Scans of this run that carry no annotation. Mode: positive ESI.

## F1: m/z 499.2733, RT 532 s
# strong (>25%)
499.273	496.550
# medium (5-25%)
497.554	479.536	298.305	173.138	268.300	240.268	356.390	284.327	296.339	436.471	404.170	103.081	478.538
# weak (<5%)
180.104	212.239	283.034	181.094	142.122	255.049	357.390

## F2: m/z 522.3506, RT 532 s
# strong (>25%)
520.576	270.315	239.245	217.124	296.327	161.100
# medium (5-25%)
354.405	328.366	111.125	271.321	126.140	268.311	506.525	179.034	365.151	297.329	289.215	323.322	267.265	189.126	300.314	239.106

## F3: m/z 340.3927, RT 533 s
# strong (>25%)
340.393
# weak (<5%)
338.340	102.096	228.234	97.107	144.143	116.112	114.096	214.219	121.106	158.159	135.122	186.189	257.275	296.330	242.253

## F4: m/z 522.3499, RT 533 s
# strong (>25%)
520.578	270.314	520.541	296.330	177.126	268.299
# medium (5-25%)
272.298	328.353	239.239	110.113	151.152	127.045	519.394	272.326	352.393	97.072	163.105	135.120	193.122	493.842	520.411	179.108

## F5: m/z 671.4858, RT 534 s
# strong (>25%)
583.395	584.406	431.276	418.267	542.388	247.133	487.337
# medium (5-25%)
335.219	671.490	653.479	209.116	432.280	184.081	361.195	335.184	359.262	303.152	531.367	211.059	501.357	223.131	303.244

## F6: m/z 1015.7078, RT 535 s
# strong (>25%)
1015.717	498.290	413.236	927.616	512.304	925.604	300.156	797.481	381.247	1013.693	296.192	335.214	855.603	741.485	928.610	282.143	211.144
# medium (5-25%)
513.309	885.582	284.161	926.611	755.468

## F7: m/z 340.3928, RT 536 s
# strong (>25%)
340.392
# weak (<5%)
338.342	116.114	214.222	320.337	228.233	100.081	142.157

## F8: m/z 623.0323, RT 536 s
# strong (>25%)
540.006	623.032	477.989	620.705	558.017	393.971
# medium (5-25%)
475.994	415.970	455.988	413.976	541.007	331.953	351.962	289.946	353.955	457.984	287.949	290.929	373.962	311.947
# weak (<5%)
395.964	269.940

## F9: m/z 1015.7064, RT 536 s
# strong (>25%)
498.294	413.240	300.157	1015.714	512.310	1013.685	925.609	887.587	381.250	296.198	725.439
# medium (5-25%)
629.362	741.491	399.222	513.310	927.611	282.147	499.292	795.497	412.247	742.474	211.145

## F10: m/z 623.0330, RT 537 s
# strong (>25%)
623.032	540.007	558.016	477.989	620.706
# medium (5-25%)
475.994	393.970	455.989	415.971	413.976	541.010	331.952	351.960	291.938	457.981	289.944	290.928	269.939	353.954
# weak (<5%)
478.995	333.948	559.019

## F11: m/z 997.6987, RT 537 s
# strong (>25%)
909.610	997.692	910.611	498.290	300.156	381.246	296.198	413.240	869.566	512.307	908.596	907.594	995.680	725.423	335.217	757.487	891.605	821.521	499.298	911.620
# medium (5-25%)
399.227	979.686

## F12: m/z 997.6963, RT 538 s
# strong (>25%)
909.605	997.707	498.288	413.241	300.155	910.615	381.248	296.195	512.301	869.570	335.218	757.487	911.624	797.514	907.597
# medium (5-25%)
727.467	739.478	995.690	505.276	891.595	781.483	796.580

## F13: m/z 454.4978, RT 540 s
# strong (>25%)
300.327	452.518	301.327
# medium (5-25%)
282.312
# weak (<5%)
302.331	338.383	200.244

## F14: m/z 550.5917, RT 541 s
# strong (>25%)
550.594
# medium (5-25%)
296.330	267.269	497.271	534.597	356.383
# weak (<5%)
548.614	298.343	297.343	284.325	498.280	268.271	338.377	363.176	242.285	548.389	138.130	135.080	285.333	96.093	111.125	174.145

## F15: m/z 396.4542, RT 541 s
# strong (>25%)
396.454
# medium (5-25%)
394.342
# weak (<5%)
284.330	394.400	272.292	228.274	354.374	323.248	269.194	310.347	144.181	352.352	145.184	134.099	380.430	394.278	241.193	316.991	135.099	150.143	212.232	338.376

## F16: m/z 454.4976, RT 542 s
# strong (>25%)
300.324	452.516
# medium (5-25%)
301.329	282.315
# weak (<5%)
284.322	200.236	228.269	338.383

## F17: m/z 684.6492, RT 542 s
# strong (>25%)
282.279	300.289	264.269	666.641
# medium (5-25%)
667.646	265.254	283.282	252.267	648.621	277.215	649.632	384.378	301.295	589.485
# weak (<5%)
259.200	318.293	253.272	270.274	351.244	254.280	121.101	264.229

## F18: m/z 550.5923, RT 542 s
# strong (>25%)
550.596
# medium (5-25%)
296.332	267.270	534.594
# weak (<5%)
282.314	548.612	284.332	297.335	270.319	356.386	535.603	548.554	272.296	137.140	299.350	268.285	149.065	497.294	282.277	238.219	213.091	298.345

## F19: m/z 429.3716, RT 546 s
# strong (>25%)
165.094	191.107
# medium (5-25%)
205.123	177.092	163.117	149.100	233.155	219.138	137.101	429.377	175.117	275.196	201.128	166.094
# weak (<5%)
189.129	203.143	177.128	109.105	186.109	173.132	159.079	247.171

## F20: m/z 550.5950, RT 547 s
# strong (>25%)
550.592	296.328
# medium (5-25%)
267.269	356.386
# weak (<5%)
300.327	95.091	548.599	123.121	284.331	534.605	297.335	268.272	298.347	282.337	268.302	535.591	282.314	270.276	107.091	340.400	135.125	547.410

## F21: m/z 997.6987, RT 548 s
# strong (>25%)
909.609	821.521	910.611	997.700	822.520	891.596	335.219	669.396	892.604	597.382	709.430	739.472
# medium (5-25%)
317.206	725.497	797.514	803.507	757.483	779.504	911.621	780.511	627.388	247.129

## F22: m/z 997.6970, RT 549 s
# strong (>25%)
909.609	997.695	335.219	910.615	597.381	821.514	669.404	781.488	891.598	645.398	445.252	627.389	797.513	779.507	317.210	739.484	573.375	181.048	757.491	685.439	822.519	265.143

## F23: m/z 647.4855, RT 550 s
# strong (>25%)
559.395	518.391	560.396	223.132	407.275
# medium (5-25%)
313.273	263.164	647.479	335.252	317.203	408.282	463.342	531.397	335.219	151.041	211.059	207.098	153.053	355.226	519.369	95.091	421.291

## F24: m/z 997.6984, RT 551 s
# strong (>25%)
781.483	669.398	997.698	909.610	782.490	629.365	869.579	910.612	757.488	739.476	851.563	557.344	763.478	740.484	335.217	685.464	758.489	630.369	445.257	670.399	870.579	852.570

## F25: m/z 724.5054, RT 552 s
# strong (>25%)
206.193	605.375	549.314	661.433	606.376	662.443	567.322	679.448
# medium (5-25%)
511.261	493.249	623.381	234.223	207.195	544.503	550.321	551.325	680.456	624.390	495.260	607.386	568.334	439.207

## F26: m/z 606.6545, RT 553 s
# strong (>25%)
606.655
# medium (5-25%)
267.269	296.329	352.393	323.333
# weak (<5%)
284.329	604.652	340.388	590.650	313.272	591.661	354.381	277.220	561.579	109.104	324.334	350.384	297.339	161.133	318.222	310.205	328.351

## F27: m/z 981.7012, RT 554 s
# strong (>25%)
893.616	894.613	981.702	805.523	875.601	741.497
# medium (5-25%)
876.615	963.695	806.525	895.622	781.511	669.467	723.488	877.617	979.699	764.505	335.217	581.383	742.493	711.481	811.556	793.517

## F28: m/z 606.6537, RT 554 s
# strong (>25%)
606.655
# medium (5-25%)
296.324	267.271	323.333	352.393	590.656
# weak (<5%)
195.099	604.661	282.314	240.243	340.391	297.335	284.331	604.609	300.327	324.330	198.204	173.138	175.153	328.353	338.376	284.292

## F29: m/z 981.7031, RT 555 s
# strong (>25%)
893.609	981.704	894.614	741.490	669.468	875.604	781.528	782.525
# medium (5-25%)
501.351	963.691	629.398	805.527	851.591	724.478	742.494	417.256	895.622	723.481	780.592	852.612	764.518	979.675

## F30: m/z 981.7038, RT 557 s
# strong (>25%)
893.616	765.493	853.581	741.489	981.700	894.615	835.576	854.588	723.489	742.497	766.496
# medium (5-25%)
753.493	335.217	669.468	781.517	895.618	701.457	724.490	875.606	782.519	489.278	836.566

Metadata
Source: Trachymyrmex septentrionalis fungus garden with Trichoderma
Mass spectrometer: impact
Preparation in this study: DCM:MeOH 2:1 extraction; UltiMate 3000 UPLC, Kinetex 1.7 um C18 column (50x2.1 mm), Maxis Q-TOF (Bruker) ESI positive MS/MS.
Extract: dichloromethane-methanol 2:1
Material: fungus garden
Treatment: Trichoderma sp. JKS1879
Title: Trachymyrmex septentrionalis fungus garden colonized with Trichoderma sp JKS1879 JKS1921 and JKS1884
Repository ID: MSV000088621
